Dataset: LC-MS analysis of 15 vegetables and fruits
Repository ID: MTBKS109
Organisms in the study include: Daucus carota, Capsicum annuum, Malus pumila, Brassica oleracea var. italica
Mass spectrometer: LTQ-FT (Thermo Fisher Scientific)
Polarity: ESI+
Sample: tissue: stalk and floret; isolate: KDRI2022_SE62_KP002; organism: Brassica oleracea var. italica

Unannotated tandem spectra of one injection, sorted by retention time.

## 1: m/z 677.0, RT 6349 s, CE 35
247.1 20
336.3 24
481.8 10
530.3 13
555.0 9
559.1 12
595.1 39
596.1 41
596.9 24
613.5 7
616.8 11
619.3 41
636.7 100
642.7 15
648.5 8
649.5 14
661.8 9
662.7 7

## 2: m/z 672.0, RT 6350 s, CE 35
275.1 85
305.3 57
372.4 38
451.4 51
452.2 33
474.0 97
507.3 46
549.6 55
581.5 41
591.8 58
594.0 80
612.4 43
626.8 41
628.7 48
631.8 36
643.4 100
653.8 75
663.1 69

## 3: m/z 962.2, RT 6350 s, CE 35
737.5 27
766.0 100
918.5 64
943.5 22
948.1 31

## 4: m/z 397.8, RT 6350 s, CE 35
252.4 7
266.2 11
274.8 13
284.1 10
307.3 8
308.0 14
325.3 8
336.9 7
351.2 14
352.8 15
357.3 10
365.8 7
370.4 33
377.2 32
379.8 100
384.9 14
386.9 14
388.4 31

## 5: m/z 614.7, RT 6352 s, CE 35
288.7 8
535.7 27
542.4 8
550.6 100
552.6 17
558.5 19
570.0 50
570.8 9
571.7 34
575.1 37
578.1 9
586.0 9
586.7 10
600.3 21
601.0 54
602.9 11
604.9 16
606.0 49

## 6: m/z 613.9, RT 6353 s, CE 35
283.1 39
458.9 29
523.7 100
533.9 84
539.9 32
552.8 28
554.3 53
563.6 58
569.6 43
571.9 31
573.8 46
576.2 46
583.3 29
585.7 57
591.4 38
595.9 24
602.3 73
604.6 24

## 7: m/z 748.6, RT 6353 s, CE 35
558.0 45
602.8 7
641.4 41
642.4 18
667.6 13
668.7 21
703.5 76
708.8 37
715.9 17
718.2 49
723.2 18
727.7 81
730.3 100
735.6 25
736.3 17

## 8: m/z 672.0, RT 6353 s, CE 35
210.2 36
216.0 36
294.3 41
521.4 36
525.4 37
526.9 54
528.6 38
549.7 67
569.1 35
626.0 54
628.1 41
631.7 43
646.7 53
648.5 43
650.7 47
656.7 38
662.2 100
665.8 67

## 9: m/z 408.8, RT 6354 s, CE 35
318.9 100
363.9 7
365.0 4
390.8 5
391.5 4

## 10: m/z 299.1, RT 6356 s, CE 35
195.1 9
210.6 12
250.9 19
253.1 32
255.7 12
258.0 8
258.8 11
271.0 64
277.4 16
280.7 100
284.3 29
285.2 32
290.0 31
292.3 14
293.0 25
294.3 21
297.4 14
298.8 11

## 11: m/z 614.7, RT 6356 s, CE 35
377.0 40
399.4 10
524.8 34
527.1 17
541.2 11
542.7 64
553.8 46
566.9 13
567.7 28
569.4 38
571.0 38
571.9 13
580.7 13
587.3 55
591.5 100
601.0 30
605.8 20
614.6 14

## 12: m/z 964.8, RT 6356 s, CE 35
449.1 14
877.4 100
895.6 60
904.5 42
918.2 58
949.5 41

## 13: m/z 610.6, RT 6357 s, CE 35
449.2 32
466.8 32
480.9 17
520.5 67
536.6 48
537.6 33
540.1 52
559.8 40
566.9 17
570.0 19
571.7 16
573.1 52
574.1 46
582.4 33
592.5 56
593.2 100
594.4 69
603.3 69

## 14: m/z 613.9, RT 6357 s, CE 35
477.8 10
523.7 100
526.3 18
539.7 6
551.5 13
552.3 49
560.4 13
567.0 17
569.6 30
586.5 57
589.9 33
595.4 28
596.1 7
605.5 12
613.8 54

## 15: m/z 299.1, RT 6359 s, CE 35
136.9 5
181.0 4
211.5 6
229.3 9
238.0 9
254.9 8
257.8 7
266.9 11
271.0 7
281.0 100
284.9 7
285.8 18
289.3 16
290.3 22
291.8 16
294.3 8

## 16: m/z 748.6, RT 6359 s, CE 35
630.8 7
648.2 13
686.3 9
700.5 19
705.6 32
707.8 93
718.6 32
735.9 100
738.9 58

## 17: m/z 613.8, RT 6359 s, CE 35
331.2 25
376.4 31
522.8 38
523.9 90
524.8 28
533.7 28
539.9 33
541.0 100
541.6 31
567.6 25
578.3 42
580.6 41
583.9 32
587.0 36
595.1 72
598.6 21
599.9 35
611.0 89

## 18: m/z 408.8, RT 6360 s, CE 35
318.9 100
362.9 4
364.1 14
366.9 5
386.2 4
390.8 5
399.5 10

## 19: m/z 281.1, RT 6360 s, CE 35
249.0 7
262.9 7
265.1 100
266.1 8

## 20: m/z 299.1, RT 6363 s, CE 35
207.1 8
255.9 14
268.7 6
281.0 100
285.3 16
291.8 5

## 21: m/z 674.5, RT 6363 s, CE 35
576.4 29
582.3 29
635.7 38
646.8 16
657.5 99
666.5 100

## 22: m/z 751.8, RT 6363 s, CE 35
669.6 6
672.8 9
712.5 12
727.9 24
729.3 40
742.5 100
